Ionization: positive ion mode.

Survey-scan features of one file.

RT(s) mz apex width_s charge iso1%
1024 596.603 9.2e1 4 - -
1024 607.585 8.3e1 19 - -
1024 579.555 8.3e1 18 - -
1024 536.510 6.9e1 9 - -
1024 540.540 6.4e1 16 1 35
1025 650.636 9.8e1 10 1 60
1025 610.614 9.5e1 4 - -
1025 590.551 8.7e1 23 - -
1025 538.525 7.9e1 11 - -
1025 635.606 7.6e1 5 - -
1025 660.627 9.0e1 8 - -
1025 554.558 8.3e1 18 - -
1026 632.601 1.0e2 12 - -
1026 550.523 9.3e1 10 - -
1026 662.637 8.8e1 8 - -
1026 593.572 7.7e1 9 - -
1026 621.593 7.5e1 6 - -
1026 566.555 1.1e2 37 1 58
1026 646.620 1.0e2 7 - -
1026 144.980 8.8e1 9 - -
1026 633.593 8.3e1 15 - -
1026 666.632 8.0e1 5 - -
1026 638.649 7.2e1 9 - -
1026 649.625 7.0e1 8 - -
1026 588.538 6.8e1 19 - -
1026 645.596 6.6e1 26 - -
1027 610.603 9.5e1 7 - -
1027 646.612 8.9e1 7 - -
1027 576.539 8.3e1 24 - -
1027 552.540 8.2e1 14 1 56
1027 548.503 6.5e1 3 - -
1028 622.619 1.1e2 21 - -
1028 594.590 1.0e2 7 - -
1028 604.576 9.0e1 6 - -
1028 702.654 8.1e1 5 - -
1028 630.580 8.0e1 17 - -
1028 690.673 7.0e1 9 - -
1028 577.540 6.7e1 21 - -
1028 540.537 6.5e1 19 - -
1030 666.679 6.9e1 7 - -
1031 750.514 1.9e3 6 1 45
1031 708.505 9.7e2 6 1 47
1031 764.528 8.9e2 7 1 44
1031 685.430 5.8e2 6 1 48
1031 663.449 5.6e2 6 1 44
1031 763.511 4.7e2 7 - -
1031 694.492 3.8e2 6 1 51
1031 742.491 3.1e2 6 1 52
1031 658.616 7.1e1 6 - -
1031 680.479 1.2e2 6 1 49
1031 632.606 9.3e1 4 - -
1031 678.662 7.6e1 6 - -
1031 538.528 6.6e1 9 - -
1031 651.645 6.4e1 5 - -
1032 747.519 1.6e2 6 1 68
1032 736.539 1.4e2 5 1 57
1032 605.566 6.4e1 5 - -
1032 690.659 7.4e1 8 - -
1032 647.609 7.3e1 13 - -
1033 649.618 9.0e1 10 - -
1033 622.612 1.1e2 13 - -
1033 616.566 8.4e1 22 - -
1034 580.568 1.1e2 25 - -
1034 582.581 1.0e2 7 - -
1034 552.540 8.5e1 12 - -
1034 595.592 7.0e1 13 - -
1035 672.625 7.8e1 4 - -
1035 631.594 6.5e1 7 - -
1036 618.581 1.0e2 26 - -
1036 590.548 8.9e1 4 - -
1036 562.520 8.9e1 6 - -
1036 652.642 8.3e1 10 - -
1036 624.625 8.0e1 5 - -
1036 676.663 8.1e1 5 - -
1037 524.514 6.7e1 5 - -
1037 564.539 8.8e1 4 - -
1037 610.615 8.6e1 12 - -
1037 658.603 7.9e1 5 - -
1037 702.673 6.7e1 5 - -
1038 596.601 9.5e1 7 - -
1038 590.557 9.1e1 23 - -
1038 634.615 1.2e2 9 - -
1038 608.598 1.1e2 6 - -
1038 678.656 8.3e1 4 1 67
1038 623.612 7.6e1 4 - -
1038 674.645 7.6e1 9 - -
1038 661.622 6.4e1 7 - -
1039 636.627 1.2e2 18 - -
1039 650.644 1.0e2 13 - -
1039 635.607 7.7e1 6 - -
1039 702.651 6.9e1 7 - -
1039 648.633 1.1e2 8 - -
1039 649.630 8.0e1 12 - -
1039 616.563 7.2e1 3 - -
1040 576.533 9.5e1 16 - -
1040 635.616 8.9e1 15 - -
1040 630.585 8.5e1 5 - -
1040 690.666 7.6e1 9 - -
1040 593.579 6.7e1 5 - -
1040 568.566 8.4e1 11 - -
1040 581.572 7.8e1 8 - -
1041 582.594 9.5e1 4 - -
1041 630.576 8.3e1 9 - -
1042 554.551 8.0e1 29 - -
1042 672.624 7.2e1 4 - -
1042 606.585 1.3e2 19 1 63
1042 593.571 8.0e1 7 - -
1042 619.588 7.0e1 6 - -
1042 554.563 6.7e1 6 - -
1043 590.552 1.0e2 29 - -
1043 633.588 8.9e1 2 - -
1043 621.597 8.2e1 17 - -
1043 663.641 7.0e1 20 - -
1043 538.531 7.1e1 4 - -
1044 579.556 7.4e1 11 - -
1044 652.656 8.2e1 7 - -
1044 647.611 7.3e1 5 - -
1044 565.533 7.2e1 10 - -
1045 636.632 1.1e2 4 - -
1045 616.571 8.1e1 9 - -
1045 658.610 7.9e1 5 - -
1045 631.584 6.9e1 14 - -
1045 642.577 6.8e1 7 - -
1045 704.683 6.6e1 5 - -
1045 592.569 1.2e2 39 - -
1045 580.574 1.1e2 7 - -
1046 632.597 1.1e2 26 - -
1046 686.641 7.0e1 5 - -
1046 609.599 6.9e1 9 - -
1046 622.618 1.2e2 13 - -
1046 678.648 8.7e1 4 - -
1046 674.637 8.5e1 8 - -
1046 692.680 7.8e1 14 - -
1046 690.651 7.4e1 8 - -
1046 603.559 6.6e1 7 - -
1046 704.669 6.4e1 6 - -
1048 646.607 9.1e1 8 - -
1048 645.595 8.0e1 13 - -
1049 661.625 6.8e1 10 - -
1049 672.630 6.5e1 7 - -
1049 636.623 1.1e2 12 - -
1049 564.541 9.8e1 30 - -
1049 624.626 9.5e1 12 - -
1049 633.597 7.6e1 7 - -
1049 593.566 7.6e1 7 - -
1050 620.600 1.3e2 49 - -
1050 566.556 1.0e2 21 - -
1050 656.587 7.1e1 4 - -
1050 686.633 7.1e1 3 - -
1050 536.509 6.5e1 30 - -
1050 634.615 1.2e2 13 - -
1050 650.636 1.1e2 10 - -
1050 648.633 1.0e2 7 - -
1050 658.604 9.2e1 3 - -
1050 750.519 8.2e1 4 1 66
1050 562.524 7.5e1 14 - -
1051 638.635 8.8e1 4 - -
1051 652.643 8.2e1 7 - -
1051 635.619 8.1e1 10 - -
1051 644.597 7.9e1 15 - -
1051 602.552 7.8e1 40 - -
1051 678.661 7.7e1 6 - -
1051 677.653 6.4e1 7 - -
1052 662.643 9.8e1 31 - -
1052 601.529 8.1e1 15 - -
1052 593.560 6.7e1 3 - -
1052 660.626 9.0e1 23 - -
1052 607.587 7.8e1 13 - -
1052 588.538 7.4e1 29 - -
1052 593.573 6.7e1 5 - -
1052 647.608 6.6e1 3 - -
1052 540.539 6.5e1 8 - -
1053 646.616 9.7e1 14 - -
1053 568.570 8.2e1 23 - -
1053 563.522 6.5e1 11 - -
1053 582.582 9.3e1 18 - -
1053 630.578 7.5e1 4 - -
1053 591.553 7.3e1 9 - -
1054 674.644 7.8e1 4 - -
1054 649.630 6.6e1 6 - -
1055 128.141 7.0e1 4 - -
1055 171.181 4.2e2 3 - -
1055 100.111 2.4e2 3 - -
1055 624.627 8.3e1 3 - -
1055 610.621 7.9e1 4 - -
1055 102.127 7.1e1 5 - -
1055 128.144 6.9e1 3 - -
1056 680.648 7.2e1 6 - -
1056 658.613 6.4e1 7 - -
1057 664.653 9.2e1 12 - -
1057 596.593 7.9e1 4 - -
1058 226.952 1.0e2 8 - -
1058 690.655 7.8e1 8 - -
1058 750.522 7.0e1 7 1 68
1058 265.959 6.9e1 5 - -
1059 606.577 9.7e1 4 - -
1059 676.657 8.6e1 4 - -
1059 692.668 8.2e1 7 - -
1059 649.622 7.7e1 12 - -
1059 580.567 1.1e2 24 - -
